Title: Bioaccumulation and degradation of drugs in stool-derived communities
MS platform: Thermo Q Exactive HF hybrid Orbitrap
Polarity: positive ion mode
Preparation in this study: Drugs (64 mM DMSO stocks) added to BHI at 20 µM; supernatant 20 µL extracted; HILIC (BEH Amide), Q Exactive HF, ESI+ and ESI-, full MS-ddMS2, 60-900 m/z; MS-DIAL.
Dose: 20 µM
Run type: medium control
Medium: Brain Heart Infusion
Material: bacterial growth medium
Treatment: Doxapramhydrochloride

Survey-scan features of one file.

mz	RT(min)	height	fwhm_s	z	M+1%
228.1344	1.95	4.5e5	4	-	-
641.3295	1.95	4.1e5	3	-	-
338.1824	1.95	3.9e5	3	-	-
439.2916	1.95	3.6e5	3	-	-
152.0820	1.95	3.6e5	5	-	-
374.1827	1.95	3.5e5	2	-	-
203.1027	1.95	2.6e6	4	1	7
303.1704	1.95	2.2e6	5	1	23
262.0976	1.95	1.6e6	2	1	21
221.1034	1.95	1.4e6	3	-	-
242.1863	1.95	1.3e6	2	-	-
392.2547	1.95	1.2e6	3	1	24
194.1290	1.95	7.2e5	3	-	-
193.0973	1.95	5.5e5	4	-	-
230.1864	1.95	5.5e5	3	-	-
248.1395	1.95	5.1e5	5	-	-
572.3657	1.95	5.1e5	2	1	34
245.1286	1.95	5.0e5	4	-	-
574.2865	1.95	4.6e5	2	-	-
443.3236	1.95	3.8e5	5	-	-
330.1814	1.95	3.7e5	4	-	-
428.2506	1.95	3.6e5	3	-	-
342.1812	1.95	3.5e5	5	-	-
126.0663	1.96	3.7e6	1	1	7
172.1082	1.96	2.0e6	2	-	-
475.2928	1.96	1.2e6	4	1	29
151.0867	1.96	1.1e6	3	-	-
318.2178	1.96	6.0e5	2	-	-
184.0969	1.96	5.6e5	3	-	-
275.1602	1.96	4.2e5	9	-	-
239.1755	1.97	1.8e6	2	-	-
175.0867	1.97	1.8e6	2	-	-
313.1548	1.97	1.3e6	4	1	19
283.1290	1.97	6.4e5	3	-	-
259.1036	1.97	5.5e5	2	-	-
248.1605	1.97	3.4e5	4	-	-
60.0643	1.97	2.0e6	9	-	-
402.3077	1.97	1.9e6	3	1	22
211.1191	1.97	1.4e6	3	-	-
117.1025	1.97	7.7e5	3	-	-
138.1027	1.97	7.3e5	3	-	-
177.1387	1.97	5.7e5	3	-	-
160.1333	1.97	5.2e5	5	-	-
208.1558	1.97	4.5e5	2	-	-
390.1759	1.97	4.5e5	3	-	-
512.2872	1.97	3.5e5	6	1	50
109.0763	1.98	1.6e6	3	-	-
298.1148	1.98	9.8e5	3	-	-
147.0553	1.98	8.4e5	2	-	-
75.0688	1.98	4.8e5	2	-	-
280.9956	1.98	4.8e5	4	-	-
434.2767	1.98	3.9e5	3	-	-
218.0925	1.98	3.4e5	5	-	-
285.1347	1.99	4.1e6	2	-	-
169.0973	1.99	3.8e6	2	1	7
200.0919	1.99	2.2e6	3	1	13
303.1340	1.99	1.1e6	2	-	-
221.0921	1.99	9.5e5	4	-	-
554.3299	1.99	8.1e5	4	1	47
376.2103	1.99	5.6e5	2	-	-
760.4241	1.99	4.0e5	4	-	-
130.5147	1.99	3.4e5	2	-	-
131.0948	1.99	2.8e6	2	-	-
299.1966	1.99	1.4e6	3	-	-
473.3449	1.99	1.2e6	2	-	-
626.3684	1.99	8.8e5	2	1	44
110.0715	1.99	8.8e5	2	-	-
351.0752	1.99	8.5e5	2	-	-
273.1323	1.99	5.8e5	2	-	-
231.1451	1.99	5.2e5	2	-	-
113.0842	1.99	5.1e5	2	-	-
158.1541	1.99	4.2e5	15	-	-
137.1415	1.99	4.2e5	2	-	-
223.1555	1.99	4.0e5	3	-	-
184.1446	1.99	3.5e5	3	-	-
308.1972	1.99	3.4e5	3	-	-
838.4448	1.99	3.3e5	3	-	-
264.1708	2.00	3.4e6	2	1	16
252.1475	2.00	3.0e6	2	-	-
62.7869	2.00	2.9e6	2	-	-
441.3074	2.00	2.1e6	5	1	28
370.2087	2.00	2.1e6	2	1	17
62.7879	2.00	2.1e6	2	-	-
594.3979	2.00	2.0e6	2	1	32
231.1128	2.00	1.6e6	2	-	-
186.0874	2.00	1.5e6	3	-	-
552.3760	2.00	1.3e6	7	1	29
625.3671	2.00	1.2e6	2	-	-
100.0509	2.00	1.1e6	2	-	-
99.0557	2.00	1.1e6	2	-	-
252.1694	2.00	9.3e5	2	-	-
541.3349	2.00	7.1e5	2	-	-
221.1286	2.00	6.3e5	4	-	-
839.5231	2.00	6.2e5	2	-	-
198.1602	2.00	5.9e5	2	-	-
81.0452	2.00	4.2e5	2	-	-
495.3291	2.00	4.1e5	2	-	-
213.1599	2.00	4.0e5	8	-	-
219.1242	2.00	4.0e5	2	-	-
63.0378	2.00	4.0e5	2	-	-
291.1162	2.00	3.9e5	2	-	-
413.2032	2.00	3.9e5	5	-	-
643.3814	2.00	3.6e5	2	-	-
189.1022	2.00	3.5e5	2	-	-
152.0568	2.00	3.4e5	2	-	-
169.0609	2.01	1.9e6	2	-	-
518.2588	2.01	1.7e6	3	1	32
333.1810	2.01	1.1e6	2	-	-
196.0969	2.01	1.1e6	2	-	-
273.1600	2.01	9.9e5	2	-	-
241.1546	2.01	9.5e5	2	-	-
215.0486	2.01	9.3e5	6	-	-
534.2328	2.01	7.0e5	3	-	-
429.3072	2.01	7.0e5	4	-	-
362.2102	2.01	6.5e5	3	-	-
128.0708	2.01	5.9e5	12	-	-
301.1661	2.01	5.7e5	2	-	-
390.2234	2.01	5.2e5	4	-	-
124.0672	2.01	4.7e5	2	-	-
199.1191	2.01	4.3e5	2	-	-
550.1963	2.01	4.1e5	3	-	-
329.0052	2.01	4.0e5	15	-	-
271.1443	2.01	3.8e5	2	-	-
246.1335	2.01	3.7e5	7	-	-
282.1335	2.01	3.7e5	4	-	-
470.2616	2.01	3.7e5	7	-	-
358.1870	2.01	3.5e5	2	-	-
740.4557	2.01	3.3e6	2	1	44
88.1125	2.01	2.6e6	11	-	-
247.1190	2.01	1.8e6	2	-	-
362.1937	2.01	1.7e6	3	1	20
627.3172	2.01	1.5e6	2	1	27
210.1125	2.01	1.3e6	3	-	-
671.4129	2.01	8.7e5	3	1	35
572.3451	2.01	7.3e5	2	-	-
588.4333	2.01	7.1e5	2	-	-
217.1297	2.01	5.3e5	2	-	-
871.4934	2.01	4.8e5	3	-	-
215.1026	2.01	4.5e5	5	-	-
237.1234	2.02	4.7e6	3	1	15
200.1030	2.02	2.8e6	2	-	-
239.1391	2.02	1.3e6	3	-	-
310.1875	2.02	7.2e5	2	-	-
607.3204	2.02	6.4e5	2	-	-
283.1653	2.02	3.5e5	5	-	-
223.0938	2.03	4.7e6	2	-	-
419.2151	2.03	2.8e6	2	1	20
163.1231	2.03	1.3e6	3	-	-
267.1691	2.03	5.9e5	5	-	-
113.0478	2.03	5.0e5	2	-	-
152.0707	2.03	4.8e5	2	-	-
165.1136	2.03	4.6e5	3	-	-
453.2820	2.03	4.2e5	2	-	-
489.3650	2.04	3.8e6	2	1	28
303.2392	2.04	3.1e6	2	1	15
216.0980	2.04	2.1e6	5	1	11
452.2507	2.04	2.1e6	5	1	24
61.2958	2.04	1.8e6	3	-	-
61.2969	2.04	1.3e6	3	-	-
584.3198	2.04	1.3e6	1	-	-
127.0868	2.04	1.1e6	2	-	-
374.1711	2.04	1.1e6	4	-	-
246.1834	2.04	1.1e6	3	-	-
328.1658	2.04	9.1e5	2	-	-
561.3133	2.04	8.2e5	3	-	-
287.1424	2.04	8.2e5	3	-	-
399.2241	2.04	8.0e5	12	-	-
717.4562	2.04	7.3e5	2	-	-
345.1111	2.04	6.6e5	3	-	-
692.3990	2.04	6.6e5	3	1	35
366.2250	2.04	6.3e5	2	-	-
240.1018	2.04	6.2e5	2	-	-
644.4132	2.04	6.1e5	3	1	43
137.0710	2.04	5.8e5	2	-	-
118.3172	2.04	3.8e5	2	-	-
622.4173	2.04	3.4e5	2	-	-
327.2391	2.04	8.9e5	2	-	-
531.3293	2.04	7.2e5	2	-	-
332.2080	2.04	6.8e5	2	-	-
259.1290	2.04	5.2e5	3	-	-
221.1397	2.04	3.7e5	2	-	-
301.1549	2.04	3.5e5	3	-	-
60.0643	2.05	1.8e6	12	-	-
228.1708	2.05	1.5e6	2	-	-
401.2761	2.05	1.0e6	3	1	23
540.3757	2.05	9.9e5	3	1	39
348.1555	2.05	9.5e5	3	-	-
166.1339	2.05	7.8e5	4	-	-
120.0657	2.05	5.9e5	24	-	-
233.0592	2.05	5.9e5	4	-	-
228.1230	2.05	4.5e5	2	-	-
251.1140	2.05	4.3e5	2	-	-
436.2923	2.05	4.2e5	3	-	-
417.2497	2.05	3.9e5	2	-	-
203.1393	2.05	3.8e5	2	-	-
244.0968	2.05	3.8e5	2	-	-
148.0605	2.05	3.4e5	7	-	-
434.2772	2.05	3.4e5	4	-	-
225.1599	2.05	3.3e5	2	-	-
378.2390	2.06	3.2e6	3	1	24
